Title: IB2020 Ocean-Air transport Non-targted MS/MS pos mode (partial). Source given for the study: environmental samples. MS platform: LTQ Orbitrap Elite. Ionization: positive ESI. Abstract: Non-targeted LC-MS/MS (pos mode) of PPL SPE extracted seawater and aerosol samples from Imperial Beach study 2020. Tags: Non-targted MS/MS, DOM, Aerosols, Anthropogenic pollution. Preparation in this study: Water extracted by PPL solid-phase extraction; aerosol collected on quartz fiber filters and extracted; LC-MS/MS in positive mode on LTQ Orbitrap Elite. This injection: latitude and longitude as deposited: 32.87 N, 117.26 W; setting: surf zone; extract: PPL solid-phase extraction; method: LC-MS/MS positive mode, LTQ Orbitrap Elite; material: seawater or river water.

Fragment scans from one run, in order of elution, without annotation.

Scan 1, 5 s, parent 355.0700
ProductMz | 91.0567 | 99.0462 | 103.9462 | 114.0733 | 168.1811 | 173.7969 | 225.9066 | 268.9778 | 285.0082 | 286.9879 | 303.0193 | 325.1701 | 345.6622 | 355.0680
Relative intensity | 100 | 6 | 5 | 10 | 6 | 7 | 6 | 34 | 68 | 31 | 44 | 6 | 6 | 88

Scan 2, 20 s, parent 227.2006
ProductMz | 51.9508 | 100.1115 | 124.1228 | 147.9982 | 151.8269 | 167.0705 | 209.1639 | 227.1986
Relative intensity | 1 | 9 | 1 | 1 | 1 | 1 | 8 | 100

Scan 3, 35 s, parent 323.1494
ProductMz | 80.9473 | 82.9443 | 90.9765 | 138.9058 | 180.8933 | 196.8648 | 323.1471
Relative intensity | 100 | 17 | 6 | 18 | 9 | 13 | 48

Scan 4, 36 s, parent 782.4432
ProductMz | 80.9474 | 196.8643 | 198.8615 | 254.8229 | 256.8200 | 258.8171 | 312.7808 | 314.7784 | 316.7751 | 370.7405 | 372.7361 | 374.7332 | 430.6941 | 432.6928
Relative intensity | 27 | 24 | 30 | 63 | 100 | 39 | 12 | 34 | 21 | 8 | 29 | 24 | 11 | 15

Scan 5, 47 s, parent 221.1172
ProductMz | 137.0585 | 147.0797 | 161.0589 | 161.0956 | 165.0540 | 165.0903 | 175.0741 | 175.1109 | 179.1061 | 193.1210 | 203.0695 | 203.1058 | 203.1424 | 221.1147
Relative intensity | 4 | 3 | 4 | 8 | 24 | 4 | 5 | 8 | 19 | 6 | 4 | 12 | 3 | 100

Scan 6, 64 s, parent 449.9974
ProductMz | 59.0599 | 188.0705 | 220.0414 | 221.0496 | 264.0310 | 265.0392 | 432.0831 | 432.1389 | 449.9975
Relative intensity | 24 | 4 | 5 | 57 | 7 | 100 | 4 | 7 | 22

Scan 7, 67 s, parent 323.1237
ProductMz | 259.1078 | 261.1224 | 263.1034 | 277.0833 | 277.1188 | 279.0982 | 279.1316 | 287.1023 | 295.1309 | 305.0782 | 305.1137 | 305.1497 | 306.0949 | 323.1248
Relative intensity | 1 | 2 | 1 | 2 | 6 | 2 | 2 | 3 | 1 | 3 | 19 | 4 | 3 | 100

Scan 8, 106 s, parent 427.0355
ProductMz | 241.1184 | 244.0814 | 269.1124 | 271.1281 | 285.1074 | 299.1228 | 300.1302 | 391.1103 | 409.1204 | 427.0348
Relative intensity | 4 | 4 | 76 | 27 | 5 | 10 | 5 | 3 | 5 | 100

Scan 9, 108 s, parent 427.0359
ProductMz | 212.0550 | 213.0870 | 241.1173 | 244.0795 | 257.0760 | 269.1127 | 271.1285 | 285.1078 | 299.1227 | 300.1311 | 381.1278 | 391.1125 | 409.1180 | 427.0353
Relative intensity | 3 | 4 | 4 | 4 | 3 | 80 | 31 | 6 | 12 | 6 | 4 | 5 | 7 | 100

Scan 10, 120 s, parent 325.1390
ProductMz | 261.1251 | 262.1054 | 263.1372 | 265.1184 | 279.0995 | 279.1344 | 280.1160 | 289.1190 | 290.1005 | 293.1128 | 307.0938 | 307.1292 | 308.1133 | 325.1403
Relative intensity | 2 | 2 | 2 | 3 | 3 | 6 | 2 | 4 | 2 | 2 | 7 | 23 | 5 | 100

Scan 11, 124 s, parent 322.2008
ProductMz | 276.0835 | 276.1214 | 304.0815 | 304.1161 | 304.1610 | 305.1134 | 322.2010
Relative intensity | 1 | 1 | 1 | 2 | 1 | 1 | 100

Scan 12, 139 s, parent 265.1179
ProductMz | 229.0968 | 247.1071 | 247.1411 | 265.1190
Relative intensity | 6 | 54 | 7 | 100

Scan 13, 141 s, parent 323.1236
ProductMz | 261.1228 | 263.1021 | 277.1156 | 278.0998 | 279.1322 | 279.1690 | 287.0999 | 288.0857 | 291.0993 | 291.1295 | 305.1103 | 305.1461 | 306.0944 | 323.1206
Relative intensity | 7 | 3 | 8 | 2 | 3 | 2 | 5 | 2 | 4 | 4 | 32 | 10 | 4 | 100

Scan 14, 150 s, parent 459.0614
ProductMz | 72.0564 | 198.9605 | 201.0860 | 213.0866 | 229.0808 | 231.0963 | 260.0990 | 261.1068 | 275.1225 | 331.1488 | 387.0029 | 427.0330
Relative intensity | 13 | 100 | 42 | 5 | 8 | 10 | 47 | 92 | 5 | 10 | 6 | 6

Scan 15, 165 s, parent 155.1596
ProductMz | 91.0538 | 92.0600 | 121.0976 | 155.1586
Relative intensity | 17 | 28 | 75 | 100

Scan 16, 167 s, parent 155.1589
ProductMz | 91.0537 | 92.0599 | 121.0975 | 155.1584
Relative intensity | 16 | 28 | 74 | 100

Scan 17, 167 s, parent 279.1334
ProductMz | 147.0912 | 261.1235 | 262.1064 | 279.1350
Relative intensity | 100 | 10 | 5 | 67

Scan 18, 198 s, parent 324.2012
ProductMz | 246.1109 | 260.0903 | 260.1280 | 264.1209 | 274.1049 | 278.0998 | 278.1378 | 288.0862 | 288.1223 | 292.1165 | 306.0957 | 306.1321 | 306.1686 | 306.2050
Relative intensity | 18 | 19 | 19 | 16 | 17 | 31 | 28 | 15 | 26 | 19 | 62 | 100 | 19 | 14

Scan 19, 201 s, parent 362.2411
ProductMz | 362.2000 | 362.2398
Relative intensity | 5 | 100

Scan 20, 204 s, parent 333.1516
ProductMz | 316.1909 | 333.1508
Relative intensity | 1 | 100

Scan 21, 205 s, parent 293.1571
ProductMz | 105.0330 | 171.1202 | 172.1236 | 275.1462 | 293.1565
Relative intensity | 4 | 93 | 7 | 5 | 100

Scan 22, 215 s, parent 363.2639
ProductMz | 363.2021 | 363.2634
Relative intensity | 17 | 100

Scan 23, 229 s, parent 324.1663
ProductMz | 260.1297 | 264.1239 | 278.1375 | 288.0889 | 288.1201 | 291.9819 | 292.1173 | 292.1433 | 306.0980 | 306.1343 | 306.1715 | 306.2065 | 306.2422 | 324.1661
Relative intensity | 1 | 1 | 2 | 1 | 1 | 3 | 1 | 1 | 2 | 4 | 1 | 3 | 1 | 100

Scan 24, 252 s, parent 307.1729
ProductMz | 185.1359 | 186.1392 | 307.1723
Relative intensity | 100 | 8 | 67

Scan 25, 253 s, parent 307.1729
ProductMz | 185.1360 | 186.1394 | 307.1725
Relative intensity | 100 | 8 | 81

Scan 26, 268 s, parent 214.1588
ProductMz | 213.0696 | 214.0749 | 214.1213 | 214.1585
Relative intensity | 12 | 7 | 3 | 100

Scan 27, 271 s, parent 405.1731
ProductMz | 405.1722
Relative intensity | 100

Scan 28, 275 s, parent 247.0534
ProductMz | 173.0952 | 187.0750 | 187.1112 | 201.0902 | 201.1270 | 205.1214 | 219.1362 | 227.0490 | 229.0847 | 229.1192 | 229.1921 | 238.1984 | 241.0647 | 247.0529
Relative intensity | 1 | 1 | 2 | 1 | 2 | 1 | 1 | 1 | 1 | 2 | 2 | 1 | 1 | 100

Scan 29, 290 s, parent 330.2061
ProductMz | 160.1121 | 161.1157 | 284.1331 | 284.1689 | 302.1437 | 312.1273 | 312.1651 | 313.2369 | 330.2066
Relative intensity | 1 | 1 | 1 | 1 | 1 | 1 | 1 | 1 | 100

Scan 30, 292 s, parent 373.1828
ProductMz | 250.1793 | 356.2568 | 373.1818
Relative intensity | 1 | 1 | 100

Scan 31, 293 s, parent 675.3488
ProductMz | 176.1066 | 177.1104 | 206.1172 | 234.1120 | 601.3469 | 602.3498 | 603.3521 | 675.3467
Relative intensity | 30 | 6 | 4 | 4 | 24 | 16 | 3 | 100

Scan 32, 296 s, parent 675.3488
ProductMz | 85.0638 | 137.0585 | 140.1449 | 147.0790 | 176.1061 | 261.1295 | 273.1477 | 325.1024 | 412.2531 | 415.1358 | 496.7982 | 530.4210 | 601.3467 | 675.3438
Relative intensity | 3 | 3 | 3 | 4 | 18 | 3 | 3 | 3 | 3 | 3 | 4 | 4 | 26 | 100

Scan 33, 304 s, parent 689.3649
ProductMz | 67.9811 | 156.1024 | 190.1221 | 191.1273 | 220.1326 | 248.1275 | 249.1310 | 307.1660 | 423.1720 | 615.3631 | 616.3603 | 689.3629
Relative intensity | 1 | 1 | 25 | 2 | 9 | 19 | 1 | 3 | 1 | 19 | 3 | 100

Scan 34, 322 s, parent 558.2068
ProductMz | 212.1430 | 226.1584 | 228.1742 | 372.2523 | 412.2840 | 430.2939 | 431.2974 | 558.2051
Relative intensity | 4 | 8 | 6 | 6 | 5 | 100 | 11 | 63

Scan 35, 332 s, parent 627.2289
ProductMz | 303.2050 | 333.2166 | 481.3046 | 499.3150 | 627.2208
Relative intensity | 7 | 8 | 45 | 100 | 25

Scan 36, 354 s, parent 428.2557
ProductMz | 252.1587 | 288.1359 | 340.2621 | 392.2778 | 428.2525
Relative intensity | 1 | 1 | 1 | 5 | 100

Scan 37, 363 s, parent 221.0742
ProductMz | 163.0538 | 173.0384 | 177.0325 | 187.0537 | 191.0486 | 193.0997 | 197.0377 | 201.0332 | 206.1086 | 209.0375 | 211.0537 | 215.0486 | 219.0437 | 221.0741
Relative intensity | 1 | 1 | 1 | 2 | 1 | 1 | 2 | 2 | 1 | 1 | 3 | 4 | 1 | 100

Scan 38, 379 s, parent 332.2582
ProductMz | 107.0851 | 109.1010 | 121.1005 | 147.1165 | 210.1480 | 220.2059 | 286.1480 | 286.1841 | 300.0838 | 314.1400 | 314.1774 | 314.2122 | 314.2690 | 332.2558
Relative intensity | 1 | 1 | 1 | 1 | 1 | 1 | 1 | 1 | 1 | 1 | 2 | 1 | 1 | 100

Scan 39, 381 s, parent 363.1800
ProductMz | 243.1375 | 257.1529 | 271.1685 | 281.1523 | 285.1468 | 299.1625 | 303.1577 | 317.1728 | 327.1570 | 331.1530 | 345.1313 | 345.1677 | 345.2055 | 363.1757
Relative intensity | 3 | 4 | 5 | 3 | 5 | 9 | 5 | 10 | 7 | 4 | 3 | 15 | 4 | 100

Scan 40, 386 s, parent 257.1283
ProductMz | 184.1117 | 212.1067 | 214.1250 | 228.0885 | 229.0979 | 229.1331 | 239.1176 | 240.1017 | 242.1046 | 257.1291
Relative intensity | 2 | 11 | 2 | 24 | 20 | 42 | 4 | 5 | 30 | 100

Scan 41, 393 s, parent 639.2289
ProductMz | 133.0877 | 152.1064 | 161.0952 | 173.0954 | 303.2061 | 312.1940 | 315.2047 | 326.2108 | 413.2758 | 429.2675 | 475.2896 | 493.3043 | 494.3089 | 511.3149
Relative intensity | 7 | 6 | 4 | 11 | 12 | 5 | 4 | 15 | 7 | 4 | 4 | 100 | 6 | 19

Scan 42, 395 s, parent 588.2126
ProductMz | 136.1117 | 196.1328 | 197.1361
Relative intensity | 23 | 100 | 10

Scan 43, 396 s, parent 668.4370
ProductMz | 88.0390 | 121.1007 | 155.1064 | 175.1480 | 184.0718 | 211.1324 | 211.1682 | 280.1904 | 298.2005 | 376.2803 | 540.3257 | 632.4171 | 650.4247 | 668.4394
Relative intensity | 35 | 21 | 32 | 19 | 15 | 15 | 19 | 23 | 85 | 15 | 14 | 15 | 39 | 100

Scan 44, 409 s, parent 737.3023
ProductMz | 152.0252 | 156.1016 | 184.0726 | 187.1116 | 214.1586 | 229.1820 | 237.1093 | 293.6787 | 391.7964 | 477.3438 | 527.3369 | 591.3690 | 609.3876 | 737.2953
Relative intensity | 8 | 10 | 9 | 7 | 5 | 11 | 5 | 5 | 5 | 11 | 6 | 9 | 90 | 100

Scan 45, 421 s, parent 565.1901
ProductMz | 136.1115 | 137.1150 | 196.1325 | 197.1359 | 505.2096
Relative intensity | 36 | 18 | 100 | 70 | 5

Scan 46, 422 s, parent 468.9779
ProductMz | 169.0125 | 174.0670 | 175.0747 | 186.0154 | 300.9714 | 324.0614 | 326.9506 | 327.0468 | 342.0716 | 468.9762
Relative intensity | 5 | 12 | 5 | 2 | 1 | 1 | 1 | 1 | 1 | 100

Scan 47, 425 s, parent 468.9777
ProductMz | 169.0128 | 174.0671 | 175.0749 | 186.0152 | 300.9713 | 324.0626 | 326.9506 | 342.0730 | 468.9767
Relative intensity | 5 | 11 | 5 | 2 | 1 | 1 | 1 | 1 | 100

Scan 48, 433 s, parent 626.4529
ProductMz | 71.0348 | 111.8474 | 127.1250 | 133.0068 | 150.1275 | 227.7902 | 291.3522 | 293.0559 | 562.7087 | 608.4384 | 609.4381 | 610.4449 | 613.0104 | 626.4494
Relative intensity | 6 | 7 | 6 | 6 | 7 | 7 | 6 | 6 | 6 | 100 | 18 | 62 | 7 | 74

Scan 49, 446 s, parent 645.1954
ProductMz | 481.3051 | 517.3712
Relative intensity | 100 | 11

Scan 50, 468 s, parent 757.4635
ProductMz | 184.0724 | 248.1999 | 387.2631 | 405.2709 | 671.3856 | 689.4119 | 690.4098 | 707.4225 | 708.4230 | 725.4342 | 726.4363 | 739.4532 | 740.4456 | 757.4605
Relative intensity | 10 | 2 | 6 | 10 | 3 | 9 | 3 | 30 | 11 | 43 | 19 | 14 | 8 | 100

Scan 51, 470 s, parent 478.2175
ProductMz | 112.1116 | 113.1147 | 238.2159 | 350.3043 | 351.3076 | 478.2155
Relative intensity | 100 | 5 | 8 | 36 | 7 | 10

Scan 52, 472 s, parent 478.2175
ProductMz | 112.1116 | 238.2159 | 332.2936 | 350.3043 | 478.2148
Relative intensity | 100 | 7 | 5 | 48 | 11

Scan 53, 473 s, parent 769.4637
ProductMz | 184.0738 | 673.4180 | 691.4296 | 692.4307 | 709.4396 | 710.4437 | 751.4453 | 752.4505 | 769.4615
Relative intensity | 3 | 2 | 10 | 5 | 38 | 18 | 6 | 4 | 100

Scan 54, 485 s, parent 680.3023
ProductMz | 156.1015 | 208.1688 | 282.2055 | 310.2000 | 322.2368 | 438.1115 | 442.3290 | 460.3411 | 478.3510 | 516.3659 | 534.3775 | 552.3877 | 662.2935 | 680.2951
Relative intensity | 27 | 11 | 79 | 30 | 30 | 56 | 15 | 20 | 18 | 61 | 100 | 83 | 9 | 27

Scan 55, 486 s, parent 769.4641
ProductMz | 102.1150 | 184.0734 | 308.9221 | 527.2805 | 691.4301 | 692.4292 | 709.4384 | 710.4439 | 751.4490 | 752.4504 | 769.4613
Relative intensity | 2 | 2 | 2 | 2 | 9 | 5 | 37 | 20 | 8 | 6 | 100

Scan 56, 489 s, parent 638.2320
ProductMz | 104.1064 | 184.0726 | 492.3048 | 510.3568 | 511.3601
Relative intensity | 29 | 100 | 4 | 52 | 8

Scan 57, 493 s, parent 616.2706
ProductMz | 236.1487 | 470.3463 | 471.3495 | 488.3568 | 489.3600
Relative intensity | 5 | 22 | 7 | 100 | 33

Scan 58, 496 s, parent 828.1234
ProductMz | 346.1846 | 386.2161 | 466.2779 | 467.2813 | 536.3197 | 537.3229 | 538.3353 | 539.3387 | 572.2972 | 664.2310
Relative intensity | 9 | 6 | 10 | 5 | 100 | 61 | 34 | 21 | 4 | 5

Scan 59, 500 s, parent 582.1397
ProductMz | 184.0727 | 474.2075 | 510.1848 | 546.1613 | 546.4116 | 564.4241 | 582.1378
Relative intensity | 4 | 10 | 43 | 100 | 6 | 14 | 17

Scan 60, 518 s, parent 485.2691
ProductMz | 139.0150 | 201.0340 | 213.0517 | 285.2416 | 286.2450 | 405.2387
Relative intensity | 25 | 4 | 10 | 100 | 28 | 5

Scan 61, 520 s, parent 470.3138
ProductMz | 104.1064 | 105.1096 | 106.1112 | 184.0726 | 185.0763 | 186.0769 | 287.2472 | 452.2967
Relative intensity | 49 | 18 | 4 | 100 | 49 | 40 | 5 | 11

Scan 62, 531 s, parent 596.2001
ProductMz | 112.1115 | 339.0001 | 414.2962 | 432.3088 | 596.1924
Relative intensity | 100 | 6 | 4 | 5 | 9

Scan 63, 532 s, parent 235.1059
ProductMz | 111.0533 | 151.0387 | 152.0420 | 235.1057
Relative intensity | 23 | 56 | 3 | 100

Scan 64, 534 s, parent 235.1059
ProductMz | 111.0532 | 151.0387 | 235.1056
Relative intensity | 17 | 45 | 100

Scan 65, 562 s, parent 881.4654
ProductMz | 139.0148 | 143.8717 | 184.0728 | 235.1719 | 250.2263 | 279.9799 | 371.1818 | 520.3738 | 525.7515 | 539.2947 | 745.1690 | 837.4611 | 869.9243 | 881.4607
Relative intensity | 1 | 1 | 1 | 2 | 1 | 1 | 2 | 1 | 1 | 3 | 1 | 1 | 1 | 100

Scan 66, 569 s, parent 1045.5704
ProductMz | 61.9195 | 161.8470 | 184.0721 | 205.8250 | 222.0315 | 339.3415 | 453.7003 | 524.3217 | 765.6495 | 784.6104 | 995.5206 | 1013.5393 | 1045.5735
Relative intensity | 5 | 7 | 7 | 6 | 10 | 7 | 7 | 6 | 6 | 7 | 30 | 100 | 28

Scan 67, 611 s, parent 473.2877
ProductMz | 472.2897 | 473.2870 | 473.3412
Relative intensity | 1 | 100 | 22

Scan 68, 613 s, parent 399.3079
ProductMz | 142.9381 | 399.3069
Relative intensity | 1 | 100

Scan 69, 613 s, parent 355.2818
ProductMz | 73.0464 | 91.0569 | 114.0729 | 268.9778 | 285.0090 | 286.9882 | 303.0195 | 304.9987 | 355.2809
Relative intensity | 2 | 22 | 4 | 7 | 15 | 5 | 9 | 1 | 100

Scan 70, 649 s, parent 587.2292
ProductMz | 481.1999 | 482.2060 | 483.2161 | 484.2211 | 487.2104 | 500.2179 | 501.2235 | 511.2105 | 512.2145 | 527.2051 | 528.2086 | 543.2367 | 544.2402 | 587.2267
Relative intensity | 1 | 3 | 9 | 5 | 1 | 2 | 1 | 16 | 5 | 14 | 6 | 20 | 7 | 100

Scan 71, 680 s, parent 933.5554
ProductMz | 313.2715 | 347.0937 | 365.1045 | 405.1346 | 497.3063 | 515.2549 | 527.4780 | 659.3591 | 677.3148 | 771.4869 | 933.5495
Relative intensity | 16 | 21 | 7 | 15 | 26 | 8 | 5 | 100 | 19 | 9 | 72

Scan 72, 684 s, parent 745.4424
ProductMz | 133.9735 | 154.0961 | 192.9080 | 195.2056 | 197.2323 | 243.1205 | 267.1812 | 325.1710 | 346.3718 | 383.1830 | 385.1770 | 524.1708 | 608.0089 | 745.4371
Relative intensity | 3 | 4 | 3 | 3 | 3 | 10 | 3 | 3 | 3 | 56 | 28 | 3 | 3 | 100

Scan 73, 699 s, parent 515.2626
ProductMz | 142.9340 | 395.3121 | 435.3033 | 515.2608
Relative intensity | 1 | 3 | 1 | 100

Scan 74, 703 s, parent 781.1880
ProductMz | 55.0662 | 123.8481 | 125.8372 | 138.8781 | 142.8763 | 173.9580 | 209.2487 | 366.8349 | 479.9201 | 509.8271 | 776.4543 | 781.1836
Relative intensity | 2 | 2 | 2 | 2 | 2 | 2 | 2 | 2 | 2 | 2 | 2 | 100

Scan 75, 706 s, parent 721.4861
ProductMz | 69.0445 | 285.2408 | 311.2556 | 365.2994 | 397.2742 | 467.2603 | 469.2754 | 493.2746 | 495.2913 | 495.3605 | 533.3722 | 557.4100 | 559.4299 | 721.4867
Relative intensity | 3 | 6 | 4 | 4 | 14 | 37 | 48 | 19 | 15 | 3 | 4 | 5 | 3 | 100

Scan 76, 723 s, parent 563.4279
ProductMz | 311.1457 | 312.1491 | 563.4264
Relative intensity | 13 | 2 | 100

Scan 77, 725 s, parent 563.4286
ProductMz | 311.1457 | 312.1490 | 563.4268
Relative intensity | 13 | 2 | 100

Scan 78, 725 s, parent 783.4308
ProductMz | 270.9854 | 273.1796 | 329.0271 | 555.2196 | 556.2225 | 783.4282
Relative intensity | 11 | 9 | 5 | 100 | 22 | 46

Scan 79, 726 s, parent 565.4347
ProductMz | 50.9423 | 142.9381 | 154.0455 | 163.1202 | 193.2323 | 293.8498 | 325.2156 | 355.4047 | 374.0806 | 497.2827 | 507.5912 | 565.4315
Relative intensity | 4 | 9 | 5 | 5 | 5 | 5 | 6 | 5 | 5 | 18 | 5 | 100

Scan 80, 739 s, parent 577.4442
ProductMz | 325.1611 | 326.1648 | 405.2246 | 577.4418
Relative intensity | 14 | 2 | 1 | 100

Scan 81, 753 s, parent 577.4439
ProductMz | 297.1299 | 298.1339 | 405.2229 | 447.3062 | 577.4419
Relative intensity | 14 | 1 | 2 | 1 | 100

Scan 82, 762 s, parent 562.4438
ProductMz | 63.0400 | 80.0332 | 90.0424 | 114.8644 | 118.0213 | 141.9256 | 151.8881 | 168.0406 | 193.0204 | 255.8704 | 334.2336 | 543.0632 | 562.4473
Relative intensity | 1 | 1 | 2 | 1 | 1 | 2 | 1 | 1 | 1 | 1 | 18 | 1 | 100

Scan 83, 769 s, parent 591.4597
ProductMz | 311.1456 | 312.1500 | 461.3216 | 591.4578
Relative intensity | 14 | 1 | 1 | 100

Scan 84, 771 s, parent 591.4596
ProductMz | 311.1454 | 312.1483 | 591.4573
Relative intensity | 15 | 1 | 100

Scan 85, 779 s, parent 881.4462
ProductMz | 270.9849 | 288.9963 | 321.1794 | 323.1938 | 329.0273 | 603.2187 | 604.2240 | 605.2336 | 606.2343 | 881.4409
Relative intensity | 28 | 5 | 15 | 15 | 15 | 100 | 7 | 74 | 6 | 64

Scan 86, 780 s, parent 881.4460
ProductMz | 270.9850 | 288.9957 | 321.1780 | 323.1945 | 329.0264 | 603.2188 | 604.2226 | 605.2341 | 606.2384 | 881.4417
Relative intensity | 28 | 7 | 13 | 17 | 17 | 100 | 21 | 73 | 15 | 65

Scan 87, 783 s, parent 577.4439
ProductMz | 325.1610 | 326.1642 | 334.2343 | 335.2381 | 405.2227 | 577.4422
Relative intensity | 14 | 2 | 1 | 1 | 1 | 100

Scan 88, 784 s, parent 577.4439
ProductMz | 325.1611 | 326.1644 | 334.2350 | 405.2242 | 577.4421
Relative intensity | 15 | 2 | 1 | 1 | 100

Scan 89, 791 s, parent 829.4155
ProductMz | 270.9841 | 319.1638 | 329.0265 | 555.2190 | 601.2018 | 829.4106
Relative intensity | 9 | 14 | 13 | 100 | 15 | 25

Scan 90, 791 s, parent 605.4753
ProductMz | 325.1612 | 326.1643 | 605.4753
Relative intensity | 17 | 2 | 100

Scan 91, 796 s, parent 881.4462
ProductMz | 165.8452 | 264.8503 | 270.9854 | 288.9953 | 321.1770 | 323.1935 | 329.0253 | 348.9153 | 603.2187 | 605.2345 | 606.5279 | 749.0024 | 815.2823 | 881.4432
Relative intensity | 4 | 5 | 27 | 9 | 14 | 18 | 14 | 5 | 100 | 78 | 5 | 5 | 5 | 69
